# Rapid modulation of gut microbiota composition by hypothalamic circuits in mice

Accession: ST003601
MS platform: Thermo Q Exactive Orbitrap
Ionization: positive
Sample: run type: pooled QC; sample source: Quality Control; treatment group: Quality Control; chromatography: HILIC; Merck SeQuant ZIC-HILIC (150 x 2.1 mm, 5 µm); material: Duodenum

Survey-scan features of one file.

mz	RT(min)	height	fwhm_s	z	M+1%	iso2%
251.106	3.71	1.1e5	13	-	-	-
651.346	3.71	1.1e5	20	-	-	-
153.053	3.71	8.1e4	16	-	-	-
154.061	3.71	6.2e4	23	-	-	-
102.037	3.71	5.9e4	13	-	-	-
149.040	3.71	5.5e4	20	-	-	-
470.297	3.71	4.2e4	16	-	-	-
497.304	3.71	4.1e4	20	-	-	-
108.081	3.71	3.9e4	30	-	-	-
189.069	3.71	3.2e4	26	-	-	-
83.049	3.71	2.8e4	72	-	-	-
184.985	3.71	2.8e4	59	-	-	-
126.055	3.71	2.6e4	20	-	-	-
428.388	3.77	7.7e5	13	1	33	-
230.248	3.77	4.6e5	13	-	-	-
154.123	3.77	2.7e5	17	-	-	-
152.107	3.77	2.1e5	20	-	-	-
83.080	3.77	2.0e5	16	-	-	-
517.347	3.77	8.9e4	39	-	-	-
151.046	3.77	8.8e4	20	-	-	-
369.216	3.77	4.7e4	13	-	-	-
110.060	3.77	4.3e4	62	-	-	-
112.076	3.77	2.7e4	59	-	-	-
414.373	3.82	1.1e6	13	1	29	-
221.110	3.82	7.8e5	13	-	-	-
194.118	3.82	3.1e5	23	-	-	-
446.224	3.82	3.0e5	16	1	17	-
306.111	3.82	2.7e5	20	1	11	-
426.373	3.82	2.4e5	16	1	37	-
289.227	3.82	2.2e5	13	-	-	-
83.040	3.82	2.0e5	30	-	-	-
144.175	3.82	1.5e5	13	-	-	-
442.367	3.82	1.2e5	16	-	-	-
286.176	3.82	1.1e5	16	-	-	-
412.357	3.82	1.1e5	16	1	26	-
498.325	3.82	9.9e4	16	1	35	-
178.159	3.82	7.6e4	16	-	-	-
316.186	3.82	7.3e4	16	-	-	-
463.252	3.82	4.7e4	26	-	-	-
522.286	3.82	4.5e4	26	-	-	-
548.324	3.82	3.2e4	23	-	-	-
170.096	3.82	3.1e4	59	-	-	-
664.365	3.82	3.1e4	23	-	-	-
692.514	3.82	2.7e4	23	-	-	-
456.281	3.82	2.5e4	20	-	-	-
430.404	3.88	1.2e6	10	1	32	-
464.282	3.88	7.6e5	49	1	30	-
60.045	3.88	3.7e5	46	-	-	-
326.207	3.88	1.2e5	16	-	-	-
428.352	3.88	1.0e5	13	-	-	-
402.198	3.88	9.5e4	16	-	-	-
196.133	3.88	5.7e4	36	-	-	-
442.229	3.88	4.8e4	20	-	-	-
129.331	3.88	4.6e4	36	-	-	-
403.201	3.88	4.5e4	13	-	-	-
550.340	3.88	4.1e4	29	-	-	-
227.154	3.88	3.7e4	13	-	-	-
442.266	3.88	3.2e4	36	-	-	-
229.154	3.88	2.9e4	26	-	-	-
316.150	3.88	2.6e4	20	-	-	-
228.159	3.88	2.5e4	39	-	-	-
416.388	3.93	2.3e5	10	-	-	-
517.362	3.93	1.2e5	20	-	-	-
179.154	3.93	4.4e4	16	-	-	-
371.192	3.93	3.2e4	16	-	-	-
349.248	3.99	5.8e4	13	-	-	-
414.234	3.99	5.3e4	23	-	-	-
403.164	3.99	5.1e4	26	-	-	-
534.357	3.99	3.8e4	20	-	-	-
587.338	3.99	2.9e4	13	-	-	-
175.126	4.04	9.4e5	13	-	-	-
155.154	4.04	2.1e5	10	-	-	-
545.292	4.04	1.0e5	16	-	-	-
580.243	4.04	9.7e4	23	1	26	-
503.315	4.04	7.9e4	26	-	-	-
562.319	4.04	4.3e4	16	-	-	-
211.108	4.04	4.1e4	23	-	-	-
226.122	4.10	5.5e5	13	-	-	-
144.138	4.10	1.1e5	13	-	-	-
218.165	4.10	4.2e4	20	-	-	-
176.143	4.10	2.9e4	16	-	-	-
122.096	4.15	7.4e5	23	1	8	-
97.076	4.15	6.8e5	13	-	-	-
85.076	4.15	4.9e5	16	-	-	-
112.087	4.15	4.4e5	13	-	-	-
101.071	4.15	4.1e5	13	-	-	-
496.272	4.15	3.5e5	20	1	35	-
98.071	4.15	3.5e5	16	-	-	-
222.185	4.15	2.7e5	13	1	12	-
131.081	4.15	2.6e5	20	-	-	-
111.092	4.15	2.3e5	13	-	-	-
514.283	4.15	2.1e5	20	-	-	-
136.087	4.15	2.1e5	13	-	-	-
124.087	4.15	1.8e5	13	-	-	-
73.076	4.15	1.8e5	13	-	-	-
140.082	4.15	1.6e5	16	-	-	-
156.077	4.15	1.5e5	23	-	-	-
196.112	4.15	1.5e5	13	-	-	-
122.071	4.15	1.4e5	16	-	-	-
71.060	4.15	9.5e4	13	-	-	-
165.113	4.15	9.1e4	20	-	-	-
115.087	4.15	8.8e4	23	-	-	-
87.055	4.15	8.4e4	20	-	-	-
143.081	4.15	7.0e4	23	-	-	-
113.071	4.15	6.4e4	55	-	-	-
70.065	4.15	6.3e4	124	-	-	-
125.071	4.15	5.5e4	26	-	-	-
139.086	4.15	4.0e4	62	-	-	-
141.066	4.15	3.7e4	26	-	-	-
132.826	4.15	3.1e4	16	-	-	-
84.081	4.20	1.2e6	69	-	-	-
173.132	4.20	3.1e5	13	-	-	-
180.138	4.20	2.7e5	16	1	10	-
227.139	4.20	2.1e5	26	-	-	-
134.060	4.20	1.4e5	16	-	-	-
186.221	4.20	1.3e5	33	1	16	-
165.127	4.20	7.3e4	13	-	-	-
661.318	4.20	6.2e4	20	1	42	-
126.055	4.20	6.1e4	26	-	-	-
601.318	4.20	5.3e4	20	-	-	-
272.222	4.20	3.8e4	20	-	-	-
310.059	4.20	3.5e4	13	-	-	-
165.139	4.20	3.5e4	39	-	-	-
69.045	4.20	2.6e4	29	-	-	-
534.308	4.26	3.6e5	16	1	27	-
498.289	4.26	1.6e5	29	1	30	-
375.187	4.26	1.5e5	13	-	-	-
104.053	4.26	1.4e5	23	-	-	-
326.109	4.26	1.4e5	13	-	-	-
229.118	4.26	1.3e5	13	-	-	-
387.187	4.26	1.3e5	13	-	-	-
215.139	4.26	9.8e4	16	-	-	-
247.129	4.26	8.1e4	19	-	-	-
432.419	4.26	7.1e4	13	-	-	-
359.192	4.26	7.1e4	13	-	-	-
788.542	4.26	6.7e4	16	-	-	-
142.159	4.26	6.4e4	13	-	-	-
480.277	4.26	5.7e4	19	-	-	-
293.186	4.26	5.4e4	16	-	-	-
346.322	4.26	5.3e4	20	-	-	-
478.261	4.26	4.4e4	36	-	-	-
329.181	4.26	4.2e4	16	-	-	-
189.080	4.26	3.0e4	56	-	-	-
89.071	4.26	2.8e4	16	-	-	-
171.138	4.26	2.8e4	59	-	-	-
184.112	4.26	2.6e4	20	-	-	-
100.076	4.31	1.3e6	82	-	-	-
146.980	4.31	1.1e6	39	-	-	-
82.048	4.31	6.6e5	29	-	-	-
108.068	4.31	6.1e5	42	-	-	-
188.201	4.31	5.1e5	16	-	-	-
155.107	4.31	2.4e5	19	-	-	-
792.575	4.31	2.1e5	19	1	47	-
513.299	4.31	1.5e5	16	1	31	-
320.160	4.31	1.5e5	13	-	-	-
496.327	4.31	1.4e5	16	-	-	-
226.144	4.31	1.4e5	16	-	-	-
261.108	4.31	1.4e5	13	-	-	-
129.139	4.31	1.3e5	13	-	-	-
513.353	4.31	1.1e5	13	-	-	-
219.097	4.31	1.0e5	13	-	-	-
781.379	4.31	9.3e4	13	-	-	-
244.129	4.31	6.9e4	13	-	-	-
239.139	4.31	6.6e4	13	-	-	-
191.154	4.31	5.9e4	16	-	-	-
601.354	4.31	5.9e4	13	-	-	-
204.149	4.31	4.8e4	16	-	-	-
81.048	4.31	4.7e4	36	-	-	-
526.286	4.31	3.8e4	13	-	-	-
214.180	4.31	3.2e4	23	-	-	-
122.000	4.31	2.6e4	26	-	-	-
148.060	4.31	2.5e4	13	-	-	-
83.058	4.37	4.9e5	45	-	-	-
269.101	4.37	4.4e5	16	-	-	-
764.543	4.37	3.2e5	19	1	41	-
446.399	4.37	2.4e5	16	1	32	-
240.195	4.37	1.7e5	19	-	-	-
81.042	4.37	1.1e5	75	-	-	-
573.356	4.37	1.1e5	23	-	-	-
67.025	4.37	1.0e5	16	-	-	-
794.589	4.37	9.2e4	23	1	43	-
208.169	4.37	8.6e4	16	-	-	-
194.154	4.37	6.0e4	13	-	-	-
95.057	4.37	5.0e4	59	-	-	-
222.149	4.37	3.7e4	65	-	-	-
187.108	4.37	3.6e4	26	-	-	-
472.276	4.37	3.4e4	33	-	-	-
146.118	4.37	3.3e4	157	-	-	-
117.102	4.37	3.2e4	36	-	-	-
238.143	4.37	2.9e4	42	-	-	-
180.102	4.37	2.9e4	65	-	-	-
345.176	4.37	2.9e4	13	-	-	-
122.027	4.37	2.8e4	19	-	-	-
166.072	4.42	2.5e5	13	-	-	-
312.130	4.42	1.9e5	16	-	-	-
162.128	4.42	7.2e4	29	-	-	-
180.088	4.42	4.0e4	19	-	-	-
332.297	4.42	3.2e4	19	-	-	-
343.303	4.42	2.7e4	23	-	-	-
404.142	4.48	9.2e5	13	-	-	-
766.559	4.48	6.0e5	29	1	45	-
137.039	4.48	5.8e5	19	-	-	-
60.045	4.48	4.5e5	58	-	-	-
444.383	4.48	4.3e5	23	1	29	-
372.347	4.48	2.4e5	16	-	-	-
137.087	4.48	2.2e5	13	-	-	-
414.336	4.48	1.7e5	13	-	-	-
121.040	4.48	1.5e5	16	-	-	-
373.207	4.48	1.5e5	19	-	-	-
357.213	4.48	8.0e4	42	-	-	-
96.057	4.48	6.4e4	387	-	-	-
432.383	4.48	6.2e4	13	-	-	-
443.371	4.48	6.0e4	13	-	-	-
100.076	4.53	1.2e6	13	-	-	-
178.072	4.53	1.2e6	13	-	-	-
61.040	4.53	9.5e5	49	-	-	-
90.091	4.53	7.4e5	55	-	-	-
102.091	4.53	7.1e5	55	-	-	-
84.057	4.53	6.4e5	58	-	-	-
154.072	4.53	4.7e5	16	-	-	-
885.570	4.53	2.9e5	16	1	61	-
119.035	4.53	2.8e5	13	-	-	-
105.042	4.53	2.1e5	88	-	-	-
79.990	4.53	1.8e5	45	-	-	-
636.342	4.53	1.8e5	16	1	42	-
272.160	4.53	1.5e5	16	-	-	-
883.554	4.53	1.3e5	13	-	-	-
160.062	4.53	1.2e5	16	-	-	-
442.368	4.53	1.2e5	23	-	-	-
634.326	4.53	1.1e5	16	-	-	-
361.171	4.53	1.1e5	19	-	-	-
123.085	4.53	1.1e5	62	-	-	-
290.134	4.53	9.6e4	29	-	-	-
284.294	4.53	8.6e4	13	-	-	-
135.066	4.53	8.2e4	13	-	-	-
110.032	4.53	7.3e4	16	-	-	-
170.074	4.53	5.4e4	13	-	-	-
184.133	4.53	4.2e4	32	-	-	-
97.040	4.53	3.6e4	65	-	-	-
749.530	4.53	3.0e4	22	-	-	-
178.134	4.58	1.1e6	16	1	12	-
137.089	4.58	8.8e5	13	-	-	-
652.337	4.58	7.6e5	23	1	35	8
274.081	4.58	6.5e5	13	-	-	-
159.028	4.58	6.4e5	19	-	-	-
650.321	4.58	3.9e5	19	1	36	-
67.042	4.58	3.8e5	36	1	7	-
72.081	4.58	3.4e5	72	-	-	-
110.035	4.58	3.3e5	13	-	-	-
175.002	4.58	2.3e5	16	-	-	-
250.104	4.58	1.7e5	16	-	-	-
174.102	4.58	1.6e5	19	-	-	-
136.038	4.58	1.5e5	13	-	-	-
342.300	4.58	1.4e5	49	-	-	-
788.374	4.58	9.6e4	13	-	-	-
106.052	4.58	9.3e4	75	-	-	-
82.053	4.58	9.0e4	111	-	-	-
68.270	4.58	8.1e4	13	-	-	-
182.103	4.58	8.0e4	19	-	-	-
158.100	4.58	8.0e4	16	-	-	-
119.033	4.58	7.6e4	16	-	-	-
300.289	4.58	7.4e4	39	-	-	-
356.315	4.58	5.6e4	49	-	-	-
295.066	4.58	5.4e4	13	-	-	-
552.207	4.58	4.4e4	19	-	-	-
130.533	4.58	4.2e4	23	-	-	-
440.351	4.58	4.1e4	16	-	-	-
671.219	4.58	4.0e4	16	-	-	-
76.076	4.58	3.9e4	124	-	-	-
227.175	4.58	3.4e4	75	-	-	-
480.354	4.63	2.3e5	16	1	31	-
236.201	4.63	6.4e4	26	-	-	-
268.140	4.63	4.2e4	16	-	-	-
60.043	4.63	3.3e4	35	-	-	-
99.063	4.63	3.2e4	72	-	-	-
272.100	4.69	5.2e5	13	-	-	-
316.211	4.69	3.5e5	19	1	22	-
160.170	4.69	3.2e5	16	-	-	-
430.368	4.69	1.8e5	16	1	36	-
387.223	4.69	1.6e5	23	-	-	-
190.134	4.69	1.3e5	13	-	-	-
276.101	4.69	6.4e4	16	-	-	-
324.289	4.69	4.9e4	23	-	-	-
401.239	4.69	4.7e4	36	-	-	-
408.310	4.69	4.7e4	42	-	-	-
115.063	4.69	3.3e4	75	-	-	-
432.208	4.69	3.1e4	20	-	-	-
88.039	4.74	7.9e5	114	-	-	-
150.128	4.74	3.7e5	16	-	-	-
331.095	4.74	7.6e4	32	-	-	-
566.228	4.74	4.6e4	32	-	-	-
360.165	4.74	3.9e4	20	-	-	-
177.139	4.74	3.7e4	30	-	-	-
165.102	4.74	3.2e4	49	-	-	-
397.244	4.74	2.5e4	26	-	-	-
182.154	4.80	5.2e5	23	1	11	-
138.128	4.80	2.5e5	17	-	-	-
183.092	4.80	2.2e5	16	-	-	-
272.185	4.80	1.4e5	16	-	-	-
115.123	4.80	1.2e5	16	-	-	-
173.107	4.80	1.0e5	26	-	-	-
200.107	4.80	8.7e4	13	-	-	-
150.077	4.80	8.1e4	20	-	-	-
267.097	4.80	7.3e4	13	-	-	-
369.213	4.80	6.8e4	20	-	-	-
81.025	4.80	5.1e4	49	-	-	-
321.217	4.80	4.6e4	13	-	-	-
123.055	4.85	1.1e6	42	-	-	-
90.091	4.85	7.5e5	17	-	-	-
446.399	4.85	4.2e5	20	1	33	-
172.060	4.85	4.2e5	17	-	-	-
340.125	4.85	2.1e5	13	-	-	-
171.076	4.85	1.7e5	17	-	-	-
386.362	4.85	1.6e5	20	1	19	-
129.066	4.85	1.4e5	23	-	-	-
84.044	4.85	1.4e5	154	-	-	-
211.069	4.85	1.3e5	17	-	-	-
81.042	4.85	1.1e5	36	-	-	-
663.334	4.85	1.1e5	66	1	37	-
147.076	4.85	1.1e5	13	-	-	-
151.123	4.85	1.0e5	16	-	-	-
106.052	4.85	8.0e4	16	-	-	-
740.521	4.85	7.8e4	26	1	52	-
258.206	4.85	7.7e4	13	-	-	-
148.036	4.85	6.9e4	17	-	-	-
589.351	4.85	6.6e4	20	-	-	-
273.123	4.85	6.4e4	13	-	-	-
143.081	4.85	5.8e4	26	-	-	-
140.082	4.85	5.4e4	46	-	-	-
155.081	4.85	5.0e4	39	-	-	-
428.352	4.85	5.0e4	23	-	-	-
302.171	4.85	4.8e4	17	-	-	-
168.123	4.85	4.8e4	91	-	-	-
145.108	4.85	4.7e4	62	-	-	-
170.081	4.85	4.7e4	23	-	-	-
151.046	4.85	4.0e4	26	-	-	-
419.213	4.85	3.9e4	13	-	-	-
526.264	4.85	3.7e4	20	-	-	-
182.081	4.85	3.6e4	30	-	-	-
156.077	4.85	3.6e4	40	-	-	-
157.097	4.85	3.5e4	66	-	-	-
110.071	4.85	3.4e4	23	-	-	-
150.047	4.85	3.3e4	23	-	-	-
137.071	4.85	3.3e4	36	-	-	-
714.506	4.85	3.3e4	36	-	-	-
89.071	4.85	3.1e4	23	-	-	-
175.131	4.85	2.7e4	49	-	-	-
420.331	4.85	2.6e4	20	-	-	-
154.061	4.85	2.5e4	89	-	-	-
74.096	4.91	1.1e6	81	-	-	-
220.100	4.91	9.5e5	16	1	9	5
531.310	4.91	8.5e5	36	-	-	-
160.133	4.91	8.5e5	13	1	8	-
118.086	4.91	7.1e5	68	-	-	-
108.068	4.91	6.1e5	69	-	-	-
79.029	4.91	4.8e5	157	-	-	-
86.060	4.91	4.6e5	153	-	-	-
247.129	4.91	4.5e5	13	-	-	-
88.076	4.91	4.5e5	65	-	-	-
229.118	4.91	3.2e5	13	-	-	-
514.283	4.91	2.5e5	30	1	30	-
210.092	4.91	2.4e5	23	-	-	-
141.113	4.91	1.8e5	59	-	-	-
168.065	4.91	1.8e5	52	-	-	-
131.162	4.91	1.7e5	75	-	-	-
224.107	4.91	1.6e5	16	-	-	-
166.065	4.91	1.2e5	20	-	-	-
334.160	4.91	9.9e4	16	-	-	-
218.211	4.91	9.9e4	13	-	-	-
144.065	4.91	9.7e4	65	-	-	-
103.955	4.91	9.1e4	153	-	-	-
371.229	4.91	8.4e4	13	-	-	-
274.139	4.91	8.4e4	13	-	-	-
291.101	4.91	7.6e4	16	-	-	-
498.324	4.91	6.8e4	20	-	-	-
62.060	4.91	6.5e4	20	-	-	-
149.042	4.91	6.4e4	13	-	-	-
409.244	4.91	6.4e4	13	-	-	-
150.055	4.91	6.2e4	23	-	-	-
742.537	4.91	6.1e4	33	1	53	-
430.229	4.91	6.0e4	13	-	-	-
503.245	4.91	5.9e4	13	-	-	-
232.118	4.91	5.7e4	23	-	-	-
163.062	4.91	5.6e4	23	-	-	-
390.321	4.91	5.5e4	20	-	-	-
716.521	4.91	5.2e4	30	-	-	-
132.077	4.91	5.1e4	23	-	-	-
661.318	4.91	5.1e4	20	-	-	-
293.149	4.91	5.0e4	16	-	-	-
184.060	4.91	4.6e4	20	-	-	-
168.138	4.91	4.6e4	20	-	-	-
470.261	4.91	4.4e4	13	-	-	-
520.273	4.91	4.3e4	13	-	-	-
187.108	4.91	4.0e4	23	-	-	-
538.281	4.91	3.9e4	46	-	-	-
116.107	4.91	3.9e4	26	-	-	-
543.313	4.91	3.8e4	13	-	-	-
188.074	4.91	3.6e4	20	-	-	-
428.250	4.91	3.5e4	13	-	-	-
575.372	4.91	3.3e4	13	-	-	-
